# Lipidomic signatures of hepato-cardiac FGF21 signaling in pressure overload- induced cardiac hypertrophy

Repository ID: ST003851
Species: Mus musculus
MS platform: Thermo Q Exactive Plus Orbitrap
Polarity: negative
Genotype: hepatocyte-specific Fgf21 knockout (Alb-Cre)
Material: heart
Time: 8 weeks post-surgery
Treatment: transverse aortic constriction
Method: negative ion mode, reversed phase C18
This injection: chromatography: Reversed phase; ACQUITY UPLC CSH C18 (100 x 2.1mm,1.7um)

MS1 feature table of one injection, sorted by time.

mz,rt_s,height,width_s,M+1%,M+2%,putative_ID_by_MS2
724.5293,502,7.2e5,18,-,-,C41H76NO7P [M-H]-
854.5920,505,3.6e7,11,53,16,PC 38:4; C46H84NO8P [M+HCOO]-
906.4604,507,5.4e5,14,-,-,
965.4208,507,1.3e6,15,-,-,
790.5401,509,2.5e8,10,50,13,PE 40:6; C45H78NO8P [M-H]-
890.4649,509,8.6e6,13,57,19,
968.4203,509,1.8e6,15,48,43,
966.4203,509,1.5e6,15,79,-,
962.4208,509,9.8e5,15,-,-,
907.4619,509,4.7e5,10,-,-,
964.4190,510,6.4e5,14,-,-,
963.4241,512,5.1e5,13,-,-,
888.4715,512,4.7e5,12,-,-,
816.5555,512,2.0e6,7,65,18,PE 42:7; C47H80NO8P [M-H]-
788.5456,512,7.3e5,12,54,-,
880.6082,513,6.6e6,12,52,17,
939.4697,515,4.6e5,26,56,-,
748.5295,518,1.4e6,12,56,18,C43H76NO7P [M-H]-
892.6083,518,3.9e5,13,50,18,PC 41:6; C49H86NO8P [M+HCOO]-
775.5506,520,1.2e6,11,43,13,
200.8581,520,5.1e5,8,-,-,
204.9396,520,4.7e5,10,-,-,
172.0968,521,4.1e5,34,-,-,
190.8874,526,6.6e5,38,-,-,
862.5979,527,1.8e6,10,51,18,
156.8936,527,5.6e5,16,-,-,
204.9396,527,5.3e5,14,-,-,
159.8927,528,6.3e5,32,-,-,
830.5934,529,2.6e7,12,51,15,PC 36:2; C44H84NO8P [M+HCOO]-
162.8922,529,8.7e5,32,-,-,
158.0810,529,4.5e5,18,-,-,
716.5247,532,1.6e6,15,43,12,PE 34:1; C39H76NO8P [M-H]-
156.8936,532,5.2e5,24,-,-,
736.5299,538,4.0e5,9,41,-,
892.6085,541,1.4e6,14,55,18,PC 41:6; C49H86NO8P [M+HCOO]-
866.4654,544,3.1e6,8,59,17,
944.4208,544,7.6e5,8,51,46,
942.4208,544,6.3e5,8,86,-,
938.4220,544,4.1e5,8,63,69,
766.5405,545,6.8e7,10,49,13,
789.6135,545,7.5e5,15,-,-,SM 37:1;O2; C42H85N2O6P [M+HCOO]-
180.8585,546,5.8e5,16,-,-,
941.4213,546,5.2e5,8,-,-,
915.4697,547,5.9e5,14,57,23,
178.8577,548,4.3e5,14,-,-,
792.5563,551,7.6e6,10,48,12,
804.5563,555,1.2e6,11,44,13,PE 41:6; C46H80NO8P [M-H]-
243.8241,555,5.8e5,23,-,-,
244.8971,558,8.7e5,10,-,-,
864.6140,558,8.5e5,11,54,-,C49H87NO9P-
242.9057,558,6.7e5,16,-,-,
199.8502,558,5.5e5,15,-,-,
243.8993,559,1.2e6,11,3,42,
162.8922,560,8.0e5,26,-,-,
159.8927,560,5.5e5,18,-,-,
190.8874,561,5.9e5,31,-,-,
818.5927,563,4.9e5,22,57,-,
788.5822,564,1.3e6,11,47,11,
159.8926,566,4.1e5,4,-,-,
880.6085,567,2.8e6,12,51,14,
742.5406,568,1.4e7,11,45,11,
856.6082,570,1.2e6,16,56,16,PC 38:3; C46H86NO8P [M+HCOO]-
842.4653,570,6.5e5,7,58,14,
750.5448,572,9.6e5,12,55,12,
774.5454,573,8.1e7,10,50,13,
874.4704,573,5.0e6,9,61,20,
952.4258,573,1.2e6,9,47,50,
950.4258,573,9.9e5,9,77,-,
949.4261,573,7.9e5,10,-,-,
946.4262,573,6.6e5,9,44,64,
180.8584,573,5.4e5,17,-,-,
890.4653,573,4.0e5,10,-,-,
581.5269,573,3.9e5,20,-,-,
745.6111,575,7.9e5,15,44,14,
923.4746,575,6.5e5,16,-,-,
764.5824,576,4.7e5,23,-,-,C41H83NO9P-
1027.8669,576,4.3e5,13,58,21,
596.5265,577,1.2e7,9,39,7,
800.5608,577,1.9e6,11,52,16,C47H80NO7P [M-H]-
710.5041,577,5.6e5,10,55,13,
613.5164,578,1.1e6,10,39,7,
158.9743,579,2.2e6,235,4,-,
804.5561,582,4.5e6,10,47,13,
868.6089,587,7.1e5,14,46,15,PC 39:4; C47H86NO8P [M+HCOO]-
790.5981,591,6.6e5,21,46,-,
242.9058,592,8.3e5,46,-,-,
245.8947,592,8.1e5,32,-,-,
243.8993,593,2.0e6,33,-,-,
199.8503,594,6.7e5,41,-,-,
244.8971,597,1.5e6,33,-,-,
198.9035,599,6.1e5,34,-,-,
776.5615,602,3.8e6,10,47,12,C45H80NO7P [M-H]-
245.8243,602,4.4e5,45,-,-,
200.8581,603,1.9e6,46,-,-,
336.8564,603,6.2e5,44,-,-,
156.8937,603,5.9e5,56,-,-,
246.8237,603,1.1e6,45,-,-,
248.8257,603,4.1e5,43,-,-,
201.8582,605,4.6e5,44,-,-,
334.8557,607,4.3e5,44,-,-,
333.8567,607,3.9e5,47,-,-,
792.5565,608,1.1e7,10,49,12,PE 40:5; C45H80NO8P [M-H]-
187.8878,608,4.6e5,84,-,-,
242.8234,609,4.7e5,44,-,-,
243.8241,610,7.6e5,45,-,-,
244.8230,610,7.9e5,44,-,-,
700.5297,611,1.6e6,11,44,-,C39H76NO7P [M-H]-
768.5560,612,1.7e6,10,50,13,
240.8251,613,7.0e5,46,-,-,
190.8874,614,6.3e5,38,-,-,
750.5457,619,1.4e7,10,47,12,C43H78NO7P [M-H]-
883.6278,619,5.4e5,14,33,-,
882.6244,623,9.8e5,13,-,-,
859.5886,626,6.9e5,28,-,-,
906.6245,626,6.2e5,14,59,-,PC 42:6; C50H88NO8P [M+HCOO]-
776.5613,627,6.9e6,11,50,12,C45H80NO7P [M-H]-
780.5559,627,9.8e5,11,51,13,
803.6299,628,1.0e7,13,47,13,SM 38:1;O2; C43H87N2O6P [M+HCOO]-
204.9396,628,5.6e5,100,-,-,
860.5918,628,4.4e5,24,-,-,
816.6136,635,4.9e5,18,54,16,
807.5963,637,1.8e6,14,29,6,
190.8874,637,6.6e5,30,-,-,
156.8937,637,5.3e5,13,-,-,
806.5931,639,3.9e6,13,-,-,
243.8993,640,1.6e6,15,-,-,
244.8971,640,8.9e5,13,-,-,
245.8947,641,6.2e5,14,-,-,
156.8936,649,5.1e5,6,-,-,
726.5456,650,5.6e6,11,47,-,C41H78NO7P [M-H]-
855.6607,651,1.6e6,11,58,15,SM 42:3;O2; C47H91N2O6P [M+HCOO]-
752.5609,652,6.9e5,11,43,-,
832.6089,656,1.4e7,20,49,13,
829.6456,656,2.3e6,13,52,15,SM 40:2;O2; C45H89N2O6P [M+HCOO]-
778.5769,658,6.1e5,13,-,-,
788.5611,660,6.2e5,12,51,19,
794.5717,665,1.4e6,11,54,16,PE 40:4; C45H82NO8P [M-H]-
610.5421,669,6.8e5,10,43,10,
818.5719,669,1.1e6,11,49,15,
718.5404,682,1.3e6,12,41,-,PE 34:0; C39H78NO8P [M-H]-
728.5612,682,7.1e5,13,41,12,
858.6242,686,9.5e5,18,51,14,PC 38:2; C46H88NO8P [M+HCOO]-
199.8502,687,6.1e5,25,-,-,
776.5610,691,7.2e5,14,56,-,
199.8502,691,6.8e5,3,-,-,
199.8502,696,6.1e5,4,-,-,
636.5581,699,4.5e5,10,43,9,
164.8943,699,4.1e5,174,-,-,
161.8929,699,4.4e5,209,-,-,
188.8867,703,4.9e5,155,-,-,
744.5563,704,3.9e6,13,44,11,
336.8563,705,6.6e5,121,-,-,
245.8242,705,4.6e5,122,-,-,
242.9058,714,1.0e6,117,-,-,
199.8502,715,7.1e5,34,-,-,
794.5718,721,4.0e5,11,-,-,PE 40:4; C45H82NO8P [M-H]-
184.8888,722,4.5e5,216,-,-,
204.9396,722,4.4e5,9,-,-,
817.6455,723,3.1e6,16,48,14,SM 39:1;O2; C44H89N2O6P [M+HCOO]-
770.5716,729,4.8e5,12,46,-,PE 38:2; C43H82NO8P [M-H]-
204.9396,729,4.6e5,20,-,-,
158.8919,731,4.1e5,244,-,-,
162.8923,738,1.1e6,216,-,-,
190.8874,738,8.2e5,138,-,-,
244.8230,738,8.0e5,120,-,-,
160.8915,738,7.2e5,225,-,-,
199.8502,738,7.1e5,12,-,-,
159.8927,738,6.7e5,193,-,-,
156.8937,738,6.4e5,99,-,-,
187.8878,738,5.7e5,117,-,-,
188.8867,738,5.3e5,58,-,-,
222.8777,738,3.9e5,211,-,-,
161.8844,743,4.7e5,276,-,-,
187.8878,747,4.6e5,46,-,-,
199.8502,748,6.6e5,17,-,-,
246.8237,752,1.1e6,121,-,-,
204.9396,752,4.9e5,11,-,-,
156.8936,753,5.4e5,6,-,-,
248.8257,753,4.3e5,121,-,-,
778.5767,754,9.9e5,12,48,14,
828.5925,754,9.6e5,13,56,16,
802.5770,758,1.0e7,14,52,15,C47H82NO7P [M-H]-
204.9396,758,5.2e5,10,-,-,
240.8251,759,7.5e5,119,-,-,
243.8241,760,8.0e5,120,-,-,
843.6607,761,7.8e5,18,54,-,SM 41:2;O2; C46H91N2O6P [M+HCOO]-
242.8234,761,5.0e5,120,-,-,
201.8582,761,4.7e5,122,-,-,
200.8581,762,2.0e6,120,-,-,
199.8502,768,6.6e5,7,-,-,
156.8936,770,5.6e5,21,-,-,
199.8502,771,6.8e5,4,-,-,
199.8502,775,7.2e5,11,-,-,
334.8557,776,4.0e5,121,-,-,
198.9035,780,1.7e6,18,-,-,
217.8777,780,6.2e5,29,-,-,
244.8971,781,4.5e6,16,-,-,
702.5453,781,8.9e5,7,41,10,C39H78NO7P [M-H]-
243.8994,783,9.5e6,13,-,-,
245.8946,783,3.5e6,13,-,-,
780.5926,784,7.1e5,6,56,16,
247.8922,786,4.7e5,13,-,-,
728.5611,787,3.0e6,5,47,10,C41H79NO7P-
650.5737,787,6.5e5,4,38,-,
778.5766,789,7.9e6,6,49,13,C45H82NO7P [M-H]-
857.6762,790,2.8e7,5,51,15,SM 42:2;O2; C47H93N2O6P [M+HCOO]-
804.5923,790,2.6e6,7,50,14,
874.6662,790,8.8e5,6,63,14,
581.5270,790,4.7e5,11,36,-,
762.6010,792,2.1e6,7,50,9,
745.6111,792,1.6e6,7,41,20,
859.5880,792,1.4e6,9,76,24,
843.5934,792,8.4e5,10,61,17,
725.6421,792,7.4e5,7,37,-,
742.6324,792,6.6e5,7,39,-,
609.5579,792,5.0e5,12,39,-,
771.6286,792,4.9e5,6,39,-,
1044.8573,792,4.8e5,6,75,22,
1027.8670,792,4.2e5,8,68,28,
831.6610,793,5.2e7,6,53,14,
848.6506,793,1.7e6,7,46,13,
729.6161,793,9.0e5,8,56,16,
771.6422,793,6.5e5,6,58,-,
945.6381,793,5.8e5,6,59,-,
821.6320,793,4.8e5,7,70,46,
834.6245,794,9.0e5,6,54,15,
730.5769,794,7.8e5,5,45,-,
780.5924,797,2.3e6,4,54,14,
860.6397,797,2.0e6,7,49,14,
754.5766,797,6.2e6,4,45,11,C43H81NO7P-
806.6083,798,7.1e5,4,48,15,
638.5739,801,6.1e6,4,42,-,
655.5640,801,1.8e6,4,40,-,
158.9743,803,1.9e6,96,-,-,
746.5718,803,1.0e6,5,48,12,
756.5924,804,1.1e6,4,45,-,
772.5873,805,2.2e6,5,53,11,PE 38:1; C43H84NO8P [M-H]-
854.6738,805,5.6e5,4,-,-,
828.6584,806,1.5e6,4,55,-,
845.6483,806,5.8e5,4,-,-,
690.6052,807,2.5e6,3,49,12,
707.5954,807,8.7e5,3,43,-,
859.6926,807,7.8e5,4,42,13,
243.8993,808,7.6e6,13,-,-,
664.5898,808,6.7e6,4,44,9,
244.8971,808,2.0e6,12,-,-,
833.6775,808,9.1e5,5,53,19,
778.5665,808,4.9e5,3,56,-,
1383.8740,808,3.9e5,2,67,-,
245.8947,808,2.9e6,13,-,-,
681.5796,808,1.9e6,4,43,7,
217.8777,808,3.9e5,11,-,-,
198.9035,809,7.8e5,12,-,-,
247.8922,809,4.0e5,13,-,-,
822.6032,810,4.0e5,4,52,-,C47H86NO8P [M-H]-
871.6924,811,4.4e5,5,49,-,SM 43:2;O2; C48H95N2O6P [M+HCOO]-
845.6766,812,1.9e7,4,51,14,
862.6665,812,1.1e6,6,55,13,
959.6540,812,4.0e5,6,63,25,
856.6236,815,7.4e5,5,54,-,
640.5894,816,6.4e5,5,42,-,
806.6082,816,6.4e5,4,45,-,
830.6086,817,7.6e5,4,56,-,C49H86NO7P [M-H]-
247.8922,819,4.5e5,15,-,-,
244.8971,821,2.3e6,14,7,2,
217.8777,821,4.3e5,13,-,-,
652.5896,822,1.9e6,4,41,11,
669.5798,822,6.6e5,4,45,-,
820.6451,822,4.2e5,8,54,13,
198.9035,822,9.0e5,14,-,-,
730.5769,822,7.5e5,5,40,-,
842.6742,824,7.5e5,3,47,-,
756.5923,825,6.5e5,6,45,11,
159.8927,825,5.5e5,41,-,-,
204.9396,826,6.9e5,71,-,-,
326.1882,826,4.3e5,62,-,-,
678.6052,827,2.8e6,4,43,11,
695.5953,827,9.5e5,4,40,-,
859.6924,831,1.6e7,6,50,15,
876.6824,831,1.1e6,6,52,19,
692.6211,837,5.2e6,4,45,10,
709.6111,837,1.7e6,4,40,11,
806.5985,837,4.3e5,4,-,-,
159.8927,838,5.2e5,10,-,-,
198.9410,838,4.4e5,105,-,-,
666.6056,839,1.2e7,4,43,10,
683.5954,839,3.3e6,4,48,12,
200.8581,839,9.1e5,65,-,-,
780.5828,839,7.0e5,4,54,-,
656.5765,839,5.6e5,4,48,34,
856.6899,841,1.0e6,4,53,-,
1052.7712,844,5.0e5,5,68,33,
692.6211,844,2.8e6,4,44,10,
709.6113,844,1.1e6,4,43,12,
204.9397,845,7.4e5,39,-,-,
873.7084,849,6.0e5,7,65,21,
159.8927,849,5.8e5,18,-,-,
243.8242,851,4.0e5,64,-,-,
160.8916,852,6.0e5,40,-,-,
156.8937,852,5.6e5,105,-,-,
246.8237,852,5.5e5,47,-,-,
244.8230,852,3.9e5,64,-,-,
680.6211,856,6.1e6,4,42,11,
697.6111,856,1.9e6,4,38,8,
202.9389,856,5.5e5,112,-,-,
1009.7498,858,5.6e5,5,62,22,C58H106O11P-
243.8994,859,1.2e7,41,-,-,
245.8947,859,4.9e6,41,-,-,
244.8971,859,4.1e6,30,6,5,
1028.7709,859,1.7e6,4,68,24,
198.9035,859,1.5e6,30,-,-,
217.8777,859,1.1e6,10,-,-,
171.8843,859,6.8e5,7,-,-,
247.8923,859,6.1e5,34,-,-,
216.8797,859,5.3e5,8,-,-,
190.8584,859,4.4e5,5,-,-,
199.8503,859,3.9e5,14,-,-,
172.0968,860,6.7e5,84,10,-,
159.8927,863,6.0e5,8,-,-,
325.1849,870,2.3e6,96,-,-,
162.8923,870,8.6e5,87,-,-,
198.9410,870,4.3e5,41,-,-,
694.6368,873,6.0e6,4,46,11,
711.6268,873,1.9e6,4,44,13,
201.9401,873,4.9e5,90,-,-,
808.6143,873,4.3e5,4,67,-,
684.6076,873,3.9e5,4,50,-,
243.8994,883,7.9e6,4,-,-,
245.8947,883,3.0e6,4,-,-,
180.8585,883,2.2e6,6,-,-,
244.8971,883,1.6e6,4,10,7,
178.8578,883,1.5e6,7,-,-,
177.8590,883,1.5e6,6,-,-,
174.8599,883,1.3e6,6,-,-,
212.8488,883,1.0e6,8,-,-,
182.8606,883,9.1e5,6,-,-,
158.0811,883,8.8e5,117,-,-,
179.8592,883,8.8e5,6,-,-,
210.8480,883,7.1e5,7,-,-,
176.8584,883,6.9e5,8,-,-,
209.8492,883,6.9e5,8,-,-,
182.8557,883,6.7e5,6,-,-,
206.8501,883,6.7e5,6,-,-,
207.8778,883,6.2e5,5,-,-,
217.8777,883,6.0e5,4,-,-,
198.9035,883,5.8e5,4,-,-,
216.8797,883,5.5e5,4,-,-,
179.8561,883,5.3e5,7,-,-,
180.8552,883,4.9e5,6,-,-,
247.8923,883,4.6e5,4,-,-,
205.8771,883,4.4e5,5,-,-,
214.8508,883,4.3e5,8,-,-,
211.8494,883,4.3e5,6,-,-,
190.8584,883,4.1e5,4,-,-,
208.8485,883,4.0e5,6,-,-,
1445.9507,887,1.2e6,5,81,42,
708.6523,888,4.4e5,4,54,-,
747.4802,889,9.4e5,4,91,-,
1495.9661,890,8.2e6,6,87,38,
325.1850,894,2.6e6,26,-,-,
178.8578,895,4.2e5,7,-,-,
174.8599,895,4.0e5,7,-,-,
180.8586,896,6.1e5,7,-,-,
177.8590,896,4.3e5,7,-,-,
212.8488,896,4.2e5,7,-,-,
1471.9658,897,1.1e6,5,87,47,
1421.9511,898,1.1e6,5,79,43,
1447.9660,900,2.5e7,5,91,44,
745.6111,900,6.6e5,10,50,13,
723.4798,901,1.3e6,5,87,-,
1473.9813,905,1.8e6,5,83,40,
1497.9811,906,1.4e6,6,72,-,
243.8993,912,7.7e5,6,-,-,
174.8599,913,5.3e5,8,-,-,
212.8488,913,4.8e5,8,-,-,
325.1849,914,2.4e6,41,-,-,
1449.9817,917,7.5e6,6,87,42,
1475.9971,920,1.1e6,8,93,46,
1451.9972,934,1.2e6,8,91,41,
176.8584,940,4.6e5,21,-,-,
180.8585,940,1.5e6,26,-,-,
178.8578,940,9.9e5,47,-,-,
325.1849,949,2.6e6,12,-,-,
182.8606,960,5.5e5,144,-,-,
205.8771,960,4.1e5,8,-,-,
243.8994,960,1.1e7,11,-,-,
245.8947,960,4.2e6,15,-,-,
244.8971,960,2.9e6,15,8,6,
158.0811,960,1.1e6,242,-,-,
172.0969,960,1.1e6,231,10,-,
198.9035,960,1.1e6,12,-,-,
217.8777,960,1.0e6,11,-,-,
177.8590,960,9.9e5,16,-,-,
174.8599,960,9.4e5,17,-,-,
216.8798,960,7.1e5,8,-,-,
190.8584,960,6.2e5,9,-,-,
171.8843,960,6.1e5,9,-,-,
207.8778,960,5.2e5,17,-,-,
192.8554,960,5.2e5,6,-,-,
247.8923,960,5.2e5,16,-,-,
